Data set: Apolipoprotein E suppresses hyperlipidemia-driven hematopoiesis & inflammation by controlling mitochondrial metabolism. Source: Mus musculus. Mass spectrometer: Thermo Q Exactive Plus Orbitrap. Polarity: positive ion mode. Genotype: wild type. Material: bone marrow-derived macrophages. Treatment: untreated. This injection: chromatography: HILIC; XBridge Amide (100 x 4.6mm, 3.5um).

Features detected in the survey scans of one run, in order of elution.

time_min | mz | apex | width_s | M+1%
3.70 | 778.5362 | 6.7e5 | 8 | 41
3.70 | 87.3977 | 6.7e5 | 8 | -
3.70 | 117.0910 | 6.3e5 | 10 | -
3.70 | 89.9518 | 4.9e5 | 10 | -
3.70 | 86.7273 | 2.7e5 | 8 | -
3.70 | 332.2429 | 2.4e5 | 20 | -
3.70 | 243.1341 | 1.8e5 | 33 | -
3.72 | 86.9497 | 1.3e6 | 12 | -
3.72 | 792.5515 | 1.1e6 | 8 | 52
3.72 | 738.5420 | 9.3e5 | 10 | 41
3.72 | 344.3160 | 5.3e5 | 7 | -
3.72 | 84.3961 | 5.0e5 | 7 | -
3.72 | 87.2867 | 3.3e5 | 7 | -
3.72 | 87.5092 | 3.1e5 | 8 | -
3.72 | 546.3492 | 3.0e5 | 20 | -
3.75 | 84.2846 | 1.2e6 | 8 | -
3.75 | 239.0791 | 1.1e6 | 7 | -
3.75 | 84.6187 | 8.8e5 | 8 | -
3.75 | 732.5839 | 7.9e5 | 10 | -
3.75 | 81.5055 | 7.4e5 | 8 | -
3.75 | 716.5578 | 7.0e5 | 8 | 37
3.75 | 796.5209 | 6.2e5 | 7 | -
3.75 | 84.2832 | 6.0e5 | 8 | -
3.75 | 852.6084 | 5.6e5 | 10 | 48
3.75 | 818.6371 | 5.1e5 | 8 | -
3.75 | 850.5952 | 4.6e5 | 5 | 51
3.75 | 704.5564 | 4.3e5 | 7 | 48
3.75 | 722.5109 | 4.3e5 | 8 | 43
3.75 | 218.9820 | 3.9e5 | 8 | -
3.75 | 84.7315 | 3.4e5 | 7 | -
3.75 | 791.5408 | 2.5e5 | 8 | -
3.75 | 84.3948 | 2.4e5 | 7 | -
3.75 | 244.0347 | 2.2e5 | 8 | -
3.75 | 80.5010 | 1.8e5 | 8 | -
3.75 | 241.0497 | 1.3e5 | 32 | -
3.75 | 84.0574 | 1.1e5 | 13 | -
3.78 | 770.5086 | 1.3e6 | 8 | 43
3.78 | 766.5358 | 1.3e6 | 8 | 56
3.78 | 740.5213 | 1.2e6 | 7 | -
3.78 | 384.2532 | 1.0e6 | 7 | -
3.78 | 81.3926 | 9.7e5 | 8 | -
3.78 | 822.5650 | 7.3e5 | 7 | 52
3.78 | 764.5211 | 6.3e5 | 7 | 47
3.78 | 388.3935 | 5.6e5 | 7 | -
3.78 | 728.5201 | 5.1e5 | 7 | -
3.78 | 801.5818 | 5.1e5 | 7 | 55
3.78 | 692.5563 | 4.2e5 | 7 | -
3.78 | 81.5041 | 4.0e5 | 7 | -
3.78 | 268.1757 | 3.7e5 | 7 | -
3.78 | 868.6022 | 3.6e5 | 8 | -
3.78 | 212.1646 | 2.3e5 | 7 | -
3.78 | 289.1051 | 1.7e5 | 7 | -
3.80 | 350.2690 | 1.2e6 | 7 | -
3.80 | 286.3105 | 9.0e5 | 7 | -
3.80 | 840.5737 | 8.9e5 | 5 | -
3.80 | 316.2482 | 4.8e5 | 11 | 30
3.80 | 866.6269 | 3.7e5 | 10 | -
3.80 | 318.2275 | 3.3e5 | 15 | -
3.80 | 634.4001 | 2.1e5 | 7 | -
3.80 | 337.1423 | 1.7e5 | 8 | -
3.83 | 219.1744 | 1.2e6 | 8 | -
3.83 | 285.2061 | 7.9e5 | 8 | -
3.83 | 468.1917 | 7.4e5 | 8 | -
3.83 | 451.1649 | 4.2e5 | 5 | -
3.83 | 267.1959 | 3.8e5 | 13 | -
3.83 | 304.2120 | 3.7e5 | 5 | -
3.83 | 257.1751 | 3.2e5 | 5 | -
3.83 | 678.4259 | 2.7e5 | 8 | -
3.83 | 172.0968 | 2.1e5 | 32 | -
3.83 | 271.1904 | 1.8e5 | 8 | -
3.86 | 300.2898 | 3.9e5 | 7 | -
3.86 | 114.0915 | 3.4e5 | 10 | -
3.86 | 299.1620 | 3.3e5 | 7 | -
3.86 | 258.2795 | 2.2e5 | 7 | -
3.89 | 654.1126 | 7.2e5 | 7 | -
3.89 | 663.0181 | 6.5e5 | 8 | -
3.89 | 661.1951 | 6.2e5 | 7 | -
3.89 | 658.6158 | 6.2e5 | 8 | -
3.89 | 690.5438 | 5.9e5 | 15 | -
3.89 | 671.7239 | 5.4e5 | 7 | -
3.89 | 676.1251 | 5.4e5 | 7 | -
3.89 | 665.9753 | 5.4e5 | 8 | -
3.89 | 670.8675 | 5.3e5 | 8 | 90
3.89 | 662.9179 | 5.3e5 | 8 | -
3.89 | 649.7110 | 5.2e5 | 8 | -
3.89 | 685.4307 | 5.2e5 | 8 | 94
3.89 | 690.6563 | 5.0e5 | 7 | -
3.89 | 649.6100 | 4.8e5 | 8 | -
3.89 | 666.1982 | 4.8e5 | 8 | -
3.89 | 700.4399 | 4.7e5 | 10 | -
3.89 | 685.5413 | 4.6e5 | 8 | 74
3.89 | 651.4120 | 4.6e5 | 8 | -
3.89 | 654.2135 | 4.6e5 | 8 | -
3.89 | 658.4158 | 4.5e5 | 8 | 79
3.89 | 680.4270 | 4.1e5 | 8 | 139
3.89 | 705.3307 | 3.9e5 | 7 | -
3.89 | 663.1184 | 3.8e5 | 8 | -
3.89 | 636.5021 | 3.7e5 | 8 | -
3.89 | 689.4334 | 3.7e5 | 7 | -
3.89 | 651.3002 | 3.6e5 | 10 | 94
3.89 | 284.3313 | 3.6e5 | 7 | -
3.89 | 626.9525 | 3.5e5 | 7 | -
3.89 | 700.3284 | 3.4e5 | 10 | -
3.89 | 658.7156 | 3.3e5 | 10 | -
3.89 | 705.1096 | 3.3e5 | 8 | 102
3.89 | 636.6020 | 3.3e5 | 7 | -
3.89 | 636.7029 | 3.2e5 | 8 | -
3.89 | 675.6463 | 3.1e5 | 8 | 149
3.89 | 664.4184 | 3.1e5 | 8 | -
3.89 | 632.0999 | 3.0e5 | 10 | -
3.89 | 667.1201 | 2.9e5 | 5 | -
3.89 | 653.9122 | 2.8e5 | 8 | 81
3.89 | 693.6354 | 2.7e5 | 7 | -
3.89 | 680.7282 | 2.7e5 | 7 | -
3.89 | 666.4212 | 2.7e5 | 8 | -
3.89 | 689.2326 | 2.7e5 | 5 | -
3.89 | 684.9303 | 2.7e5 | 8 | -
3.89 | 690.8795 | 2.6e5 | 7 | -
3.89 | 645.1074 | 2.6e5 | 7 | -
3.89 | 714.8923 | 2.6e5 | 5 | -
3.89 | 656.5286 | 2.5e5 | 7 | -
3.89 | 719.8956 | 2.3e5 | 7 | -
3.89 | 671.3136 | 2.2e5 | 8 | -
3.89 | 693.8357 | 2.2e5 | 8 | -
3.89 | 675.4247 | 2.1e5 | 7 | -
3.89 | 658.8169 | 2.0e5 | 7 | -
3.89 | 689.5328 | 2.0e5 | 13 | -
3.89 | 724.9018 | 2.0e5 | 8 | -
3.89 | 692.0608 | 2.0e5 | 5 | -
3.89 | 689.1315 | 2.0e5 | 7 | 91
3.89 | 709.8882 | 1.9e5 | 8 | -
3.89 | 710.4469 | 1.8e5 | 7 | -
3.89 | 714.0728 | 1.8e5 | 8 | -
3.89 | 666.5328 | 1.8e5 | 10 | -
3.89 | 670.0474 | 1.8e5 | 8 | -
3.89 | 646.8539 | 1.7e5 | 8 | -
3.89 | 698.3384 | 1.6e5 | 8 | -
3.89 | 650.1094 | 1.6e5 | 7 | -
3.89 | 720.1180 | 1.6e5 | 10 | -
3.89 | 730.4576 | 1.3e5 | 10 | -
3.89 | 653.4131 | 1.3e5 | 8 | -
3.89 | 681.4298 | 1.2e5 | 8 | -
3.89 | 645.7090 | 1.2e5 | 8 | -
3.89 | 642.4044 | 1.2e5 | 10 | -
3.89 | 650.2113 | 1.1e5 | 7 | -
3.92 | 335.1061 | 1.1e6 | 7 | -
3.92 | 482.3609 | 9.5e5 | 5 | -
3.92 | 367.1323 | 9.2e5 | 7 | -
3.92 | 400.3423 | 9.1e5 | 5 | 25
3.92 | 482.3248 | 6.6e5 | 7 | -
3.92 | 646.4082 | 6.4e5 | 8 | -
3.92 | 656.4144 | 6.3e5 | 12 | -
3.92 | 656.3015 | 6.2e5 | 7 | -
3.92 | 680.6507 | 6.2e5 | 7 | -
3.92 | 675.8699 | 5.8e5 | 8 | -
3.92 | 680.5303 | 5.7e5 | 8 | 89
3.92 | 438.2982 | 5.5e5 | 7 | -
3.92 | 656.1919 | 5.3e5 | 8 | -
3.92 | 508.3766 | 5.2e5 | 7 | -
3.92 | 352.1327 | 4.9e5 | 7 | -
3.92 | 676.2271 | 4.8e5 | 7 | -
3.92 | 666.0870 | 4.7e5 | 10 | -
3.92 | 667.3212 | 4.6e5 | 8 | -
3.92 | 671.0902 | 4.6e5 | 8 | -
3.92 | 645.3082 | 4.5e5 | 8 | -
3.92 | 667.2202 | 4.5e5 | 8 | -
3.92 | 645.4082 | 4.4e5 | 8 | -
3.92 | 640.8046 | 4.3e5 | 8 | -
3.92 | 675.7578 | 4.3e5 | 8 | 78
3.92 | 640.9051 | 4.3e5 | 8 | 59
3.92 | 636.4023 | 4.3e5 | 8 | 46
3.92 | 466.3295 | 4.2e5 | 7 | -
3.92 | 676.0249 | 4.1e5 | 7 | -
3.92 | 646.6312 | 4.1e5 | 8 | -
3.92 | 480.3451 | 4.0e5 | 5 | -
3.92 | 654.3134 | 3.9e5 | 8 | -
3.92 | 671.6223 | 3.8e5 | 8 | -
3.92 | 526.2934 | 3.7e5 | 7 | -
3.92 | 426.3581 | 3.7e5 | 7 | -
3.92 | 695.5466 | 3.6e5 | 8 | -
3.92 | 274.2016 | 3.6e5 | 12 | -
3.92 | 641.6283 | 3.6e5 | 8 | -
3.92 | 705.2189 | 3.5e5 | 8 | -
3.92 | 631.8451 | 3.5e5 | 7 | -
3.92 | 645.2081 | 3.4e5 | 8 | -
3.92 | 651.1889 | 3.2e5 | 8 | -
3.92 | 685.0309 | 3.2e5 | 8 | -
3.92 | 476.3068 | 3.2e5 | 7 | -
3.92 | 672.0234 | 3.1e5 | 7 | -
3.92 | 287.2219 | 3.1e5 | 10 | -
3.92 | 636.8471 | 3.0e5 | 8 | -
3.92 | 660.9729 | 3.0e5 | 8 | 152
3.92 | 530.2886 | 3.0e5 | 8 | -
3.92 | 480.3090 | 3.0e5 | 7 | -
3.92 | 680.9843 | 3.0e5 | 8 | -
3.92 | 530.3248 | 3.0e5 | 7 | -
3.92 | 675.9253 | 3.0e5 | 7 | -
3.92 | 494.3247 | 3.0e5 | 7 | -
3.92 | 649.9112 | 3.0e5 | 10 | -
3.92 | 684.8304 | 2.9e5 | 8 | -
